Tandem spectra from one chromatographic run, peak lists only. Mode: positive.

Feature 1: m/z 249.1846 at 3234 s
57.0380[0.537]
58.9060[0.495]
78.9101[0.321]
81.0301[0.578]
81.9490[0.229]
86.9260[0.300]
98.9270[0.236]
100.9930[0.617]
119.0731[0.266]
132.0841[0.189]
136.9290[0.306]
148.1830[0.450]
161.9050[0.521]
176.0030[0.198]
203.8670[0.268]
206.0531[0.292]
221.8780[0.228]
232.0191[1.000]

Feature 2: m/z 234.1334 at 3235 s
54.9451[0.215]
56.9931[0.111]
71.0120[0.108]
83.0300[0.176]
89.1101[0.127]
99.1341[0.094]
101.0830[0.178]
111.0270[0.453]
129.0350[0.153]
146.0730[0.053]
146.9041[0.120]
155.0721[0.901]
164.0860[0.063]
173.0670[0.781]
178.0341[0.094]
199.1040[0.061]
206.2211[0.064]
217.0461[1.000]

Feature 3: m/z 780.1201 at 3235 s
146.9180[0.098]
184.1370[1.000]
398.9440[0.118]
441.2281[0.107]
466.9801[0.159]
472.7600[0.111]
473.2080[0.103]
508.8500[0.186]
513.7480[0.177]
514.9081[0.127]
518.8200[0.177]
523.8080[0.325]
546.9850[0.158]
550.9310[0.588]
582.8951[0.473]
597.5280[0.511]
719.9230[0.124]
721.5870[0.283]

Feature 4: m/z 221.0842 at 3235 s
73.0151[0.315]
75.0090[0.101]
83.0480[0.032]
89.0250[0.039]
91.0070[0.271]
92.0950[0.063]
92.9761[0.118]
95.0031[0.043]
107.1270[0.033]
111.1191[0.034]
121.1190[0.059]
148.9610[1.000]
163.1131[0.040]
177.0840[0.045]
181.0621[0.042]
209.0040[0.110]

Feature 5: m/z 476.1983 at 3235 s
142.0360[1.000]
148.9950[0.170]
168.1000[0.340]
223.1041[0.292]
224.9660[0.349]
227.0571[0.302]
228.0170[0.242]
240.0680[0.309]
242.0370[0.278]
284.0700[0.245]
296.9620[0.233]
298.2561[0.292]
299.8971[0.344]
301.0350[0.294]
302.2050[0.261]
370.9880[0.320]
372.0200[0.731]
372.3760[0.191]

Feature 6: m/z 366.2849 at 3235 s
56.9320[0.642]
58.9420[0.549]
70.9880[0.157]
88.0330[1.000]
96.9910[0.188]
99.0891[0.141]
101.0850[0.678]
102.0320[0.271]
111.0460[0.170]
115.1500[0.148]
116.9570[0.107]
142.0681[0.276]
156.1160[0.112]
157.1381[0.425]
261.2721[0.129]
282.1570[0.126]
324.1930[0.136]
331.2840[0.121]

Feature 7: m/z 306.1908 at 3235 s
73.0750[0.114]
85.0880[0.039]
88.0590[0.474]
99.0120[1.000]
102.0481[0.031]
113.1010[0.056]
121.0030[0.030]
277.9781[0.036]

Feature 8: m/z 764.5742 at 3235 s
102.0780[0.188]
103.0521[0.102]
125.0341[0.048]
184.0651[1.000]
264.3011[0.039]
340.3290[0.033]
625.4620[0.107]
733.4921[0.030]

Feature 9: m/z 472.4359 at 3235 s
58.9350[0.142]
71.0700[0.161]
74.0180[0.283]
88.0940[1.000]
217.9260[0.196]
231.2520[0.660]
272.2211[0.106]
284.3541[0.179]
305.1021[0.163]
339.2701[0.163]
357.1051[0.112]
357.6650[0.141]
366.6861[0.101]
374.9130[0.114]
384.7880[0.233]
402.4901[0.101]
402.9720[0.191]
434.7081[0.110]

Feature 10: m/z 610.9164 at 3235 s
72.9901[0.109]
91.1010[0.078]
221.0351[0.132]
239.0551[0.139]
284.8810[0.167]
298.9590[0.257]
299.8921[0.135]
355.0030[0.490]
355.4070[0.075]
356.0981[1.000]
356.8551[0.103]
384.8260[0.085]
419.9440[0.075]
426.7150[0.173]
468.8081[0.133]
494.8761[0.082]
510.8751[0.236]
568.8571[0.095]

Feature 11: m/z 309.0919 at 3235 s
56.9520[0.069]
58.9891[1.000]
81.0220[0.039]
82.9830[0.057]
101.0880[0.039]
108.9990[0.039]
117.0830[0.092]
121.1520[0.031]
122.9840[0.317]
291.2950[0.034]

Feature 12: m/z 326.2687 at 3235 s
56.9530[0.095]
58.9651[0.242]
70.9440[0.085]
89.1110[0.051]
95.0740[0.042]
109.1190[0.034]
117.0300[0.051]
120.9950[0.113]
183.0880[0.067]
242.0630[1.000]
284.1940[0.042]

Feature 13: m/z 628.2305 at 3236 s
88.1130[0.316]
132.9920[0.552]
149.0360[0.381]
222.8020[0.319]
223.1400[0.599]
225.0020[0.811]
225.9160[0.496]
226.9640[0.739]
239.1340[0.761]
240.9560[1.000]
283.0481[0.420]
299.0700[0.390]
300.9610[0.688]
341.3690[0.405]
354.9940[0.736]
357.0601[0.714]
371.1360[0.665]
628.2380[0.405]

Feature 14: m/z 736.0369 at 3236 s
88.1070[1.000]
356.0170[0.264]
370.9940[0.153]
398.8440[0.252]
426.0181[0.235]
440.8800[0.214]
467.8910[0.336]
470.7580[0.145]
494.7931[0.140]
509.7870[0.351]
523.8380[0.146]
524.9200[0.753]
538.9971[0.201]
551.8780[0.940]
556.9130[0.224]
573.5950[0.242]
583.9090[0.411]
657.9230[0.176]

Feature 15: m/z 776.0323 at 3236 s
102.0221[0.193]
384.9170[0.402]
400.6690[0.271]
426.7591[0.600]
441.6890[0.197]
468.8700[0.979]
483.7690[0.336]
511.0240[1.000]
514.6940[0.272]
515.0300[0.158]
515.6940[0.167]
527.0060[0.269]
542.9350[0.841]
553.0620[0.192]
564.8391[0.165]
578.9941[0.402]
606.0120[0.324]
716.0270[0.624]

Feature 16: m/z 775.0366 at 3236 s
184.1540[0.279]
314.2961[0.483]
315.3740[0.393]
355.6810[0.190]
383.7640[0.359]
425.7900[0.333]
467.8911[0.475]
482.8201[0.268]
509.9700[1.000]
510.4441[0.219]
513.5211[0.239]
514.0851[0.287]
541.7830[0.417]
578.0251[0.539]
583.8550[0.153]
605.0521[0.244]
714.8590[0.193]
715.1610[0.156]

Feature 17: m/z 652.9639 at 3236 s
385.0320[0.076]
386.0441[0.126]
400.1740[0.174]
400.9720[0.148]
427.8231[0.422]
469.7790[0.529]
470.1570[0.217]
484.4820[0.070]
484.9081[0.203]
511.1870[0.136]
511.9240[0.781]
526.8701[0.320]
527.2840[0.140]
553.9800[1.000]
581.2681[0.075]
585.4951[0.073]
585.8810[0.226]
586.2550[0.191]

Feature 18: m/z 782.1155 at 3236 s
88.0380[0.228]
184.0441[1.000]
510.8000[0.038]
525.8280[0.061]
552.9041[0.125]
584.9270[0.085]

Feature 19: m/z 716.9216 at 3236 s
385.8660[0.332]
399.8340[0.327]
427.9890[0.623]
442.4660[0.186]
469.8080[0.530]
484.9160[0.283]
511.9120[1.000]
515.8580[0.242]
523.0360[0.186]
543.1541[0.216]
543.9230[0.270]
550.7911[0.285]
564.9301[0.276]
565.9620[0.278]
579.9200[0.551]
593.0280[0.209]
607.0630[0.351]
700.0801[0.217]

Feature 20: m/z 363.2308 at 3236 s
56.9581[0.293]
85.0240[0.036]
149.0040[1.000]
250.9611[0.077]

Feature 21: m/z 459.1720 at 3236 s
73.0511[0.258]
91.1230[0.291]
148.9030[0.301]
150.0790[0.331]
159.0380[0.439]
167.0270[0.749]
168.0340[0.392]
221.0421[0.897]
222.1800[0.819]
225.0461[1.000]
226.0621[0.588]
239.0410[0.793]
240.0950[0.741]
296.1190[0.541]
299.0180[0.551]
300.0920[0.921]
370.1030[0.232]
383.2491[0.338]

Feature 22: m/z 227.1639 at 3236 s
54.9281[1.000]
72.9731[0.195]
83.0321[0.486]

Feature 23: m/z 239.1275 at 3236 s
56.9010[0.234]
69.0290[0.082]
72.9840[0.370]
83.0820[0.111]
89.0511[0.328]
91.0231[0.508]
95.0090[0.093]
102.0611[0.617]
104.9860[0.319]
109.0870[0.100]
119.0720[0.097]
123.0420[0.115]
133.0591[0.092]
151.0061[0.102]
165.0310[0.110]
179.0410[0.100]
182.9740[0.086]
221.0660[1.000]

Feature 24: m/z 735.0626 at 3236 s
74.0500[0.326]
88.0450[0.401]
102.0860[0.884]
382.4471[0.173]
382.8130[0.213]
397.8020[0.179]
424.8780[0.485]
466.7610[0.190]
467.0791[0.153]
469.0431[0.146]
508.7191[0.244]
509.1291[0.275]
523.9070[0.299]
550.9481[1.000]
582.8340[0.140]
583.1360[0.209]
617.9880[0.148]
657.0861[0.247]

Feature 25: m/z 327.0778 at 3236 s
56.9441[0.065]
71.0311[0.039]
73.0540[0.066]
90.9700[0.068]
98.9660[0.126]
221.0840[0.822]
223.0630[0.036]
225.0070[0.361]
234.0260[0.042]
239.1040[1.000]
243.8961[0.046]
251.9670[0.041]

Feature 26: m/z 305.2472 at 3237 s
54.9391[0.036]
68.9370[0.383]
70.9530[0.035]
73.0350[0.079]
81.0331[0.072]
88.0590[0.098]
99.0670[0.239]
102.0821[0.056]
104.9871[0.049]
106.8681[0.035]
111.1350[1.000]
112.9891[0.163]
116.9841[0.076]
142.9651[0.042]
183.1031[0.040]
199.1290[0.046]
215.1090[0.053]
287.1241[0.040]

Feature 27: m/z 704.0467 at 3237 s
184.0451[0.729]
219.2020[0.247]
226.0761[0.241]
356.7540[0.340]
413.0221[0.497]
425.7910[0.185]
441.6880[0.291]
453.5080[0.260]
467.7951[0.285]
468.9280[0.315]
510.9950[0.320]
525.6400[0.190]
526.8231[0.248]
553.0270[1.000]
553.8420[0.368]
619.9451[0.274]
645.4241[0.289]
686.4690[0.238]

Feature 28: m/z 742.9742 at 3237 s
383.8011[0.078]
398.7980[0.147]
411.7990[0.507]
426.7230[0.217]
453.7440[0.558]
467.9380[0.115]
468.4550[0.081]
468.9540[0.252]
482.9230[0.136]
483.7331[0.109]
494.7050[0.103]
495.9101[0.676]
509.9140[0.091]
510.8780[1.000]
537.9590[0.917]
577.7830[0.180]
619.8051[0.794]
700.9911[0.095]

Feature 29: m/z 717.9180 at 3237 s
356.8030[0.191]
358.7630[0.289]
384.7700[0.302]
386.7440[0.543]
427.7501[0.328]
428.8080[0.751]
443.7880[0.288]
470.0160[0.220]
470.6950[0.361]
471.0480[0.225]
484.6830[0.218]
485.7321[0.331]
495.8051[0.532]
512.9470[0.938]
523.8721[1.000]
565.8700[0.420]
580.8860[0.640]
607.9581[0.534]

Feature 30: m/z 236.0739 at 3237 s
44.9250[0.102]
56.9360[0.983]
57.9821[0.503]
58.9850[0.175]
76.9400[0.139]
95.0151[0.541]
102.0440[0.523]
104.0610[0.118]
109.0041[0.092]
123.0901[0.111]
133.0481[0.133]
135.1431[0.151]
140.9120[0.433]
159.0260[0.180]
179.1250[0.398]
180.0701[1.000]
218.7890[0.128]
219.1470[0.869]

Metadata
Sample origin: Homo sapiens
MS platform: Orbitrap Eclipse
Material: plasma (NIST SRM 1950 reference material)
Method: MS/MS in quadrupole linear ion trap
Project: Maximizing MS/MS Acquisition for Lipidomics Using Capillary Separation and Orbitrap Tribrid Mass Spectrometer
